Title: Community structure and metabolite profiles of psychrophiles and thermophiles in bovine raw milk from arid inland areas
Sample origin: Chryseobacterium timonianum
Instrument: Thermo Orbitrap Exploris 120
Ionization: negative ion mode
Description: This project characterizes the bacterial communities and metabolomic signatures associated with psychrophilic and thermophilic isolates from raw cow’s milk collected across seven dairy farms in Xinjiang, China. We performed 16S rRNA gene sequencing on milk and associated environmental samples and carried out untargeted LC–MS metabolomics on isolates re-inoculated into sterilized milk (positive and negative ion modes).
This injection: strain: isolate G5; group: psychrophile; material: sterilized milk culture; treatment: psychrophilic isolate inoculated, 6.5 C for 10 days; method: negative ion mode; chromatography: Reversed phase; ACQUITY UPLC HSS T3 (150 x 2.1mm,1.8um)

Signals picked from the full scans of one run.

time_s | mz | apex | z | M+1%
45 | 198.0885 | 4.7e4 | - | -
45 | 181.8573 | 4.6e4 | - | -
45 | 217.0299 | 4.3e4 | - | -
45 | 293.8884 | 4.3e4 | - | -
45 | 154.8691 | 4.2e4 | - | -
45 | 189.0406 | 4.0e4 | - | -
45 | 274.0936 | 3.9e4 | - | -
45 | 148.8640 | 3.9e4 | - | -
45 | 318.9360 | 3.7e4 | - | -
45 | 408.9252 | 3.6e4 | - | -
45 | 221.0666 | 3.5e4 | - | -
45 | 295.8850 | 3.5e4 | - | -
45 | 102.0199 | 3.4e4 | - | -
45 | 194.9939 | 3.1e4 | - | -
45 | 232.0465 | 3.1e4 | - | -
45 | 218.1036 | 3.0e4 | - | -
45 | 116.0041 | 3.0e4 | - | -
45 | 337.8989 | 2.8e4 | - | -
45 | 126.0199 | 2.8e4 | - | -
45 | 240.7989 | 2.8e4 | - | -
45 | 201.0772 | 2.7e4 | - | -
45 | 270.9758 | 2.7e4 | - | -
45 | 166.0511 | 2.7e4 | - | -
45 | 139.8709 | 2.4e4 | - | -
45 | 126.0311 | 2.3e4 | - | -
45 | 203.0674 | 2.3e4 | - | -
45 | 315.9046 | 2.3e4 | - | -
45 | 175.0613 | 2.2e4 | - | -
45 | 373.0075 | 2.2e4 | - | -
45 | 163.0614 | 2.2e4 | - | -
45 | 316.9353 | 2.1e4 | - | -
45 | 189.0770 | 2.1e4 | - | -
45 | 114.0199 | 2.0e4 | - | -
45 | 158.0460 | 2.0e4 | - | -
45 | 315.9365 | 1.9e4 | - | -
45 | 175.9533 | 1.8e4 | - | -
45 | 174.0773 | 1.8e4 | - | -
45 | 169.8325 | 1.7e4 | - | -
45 | 320.9382 | 1.7e4 | - | -
45 | 154.8987 | 1.6e4 | - | -
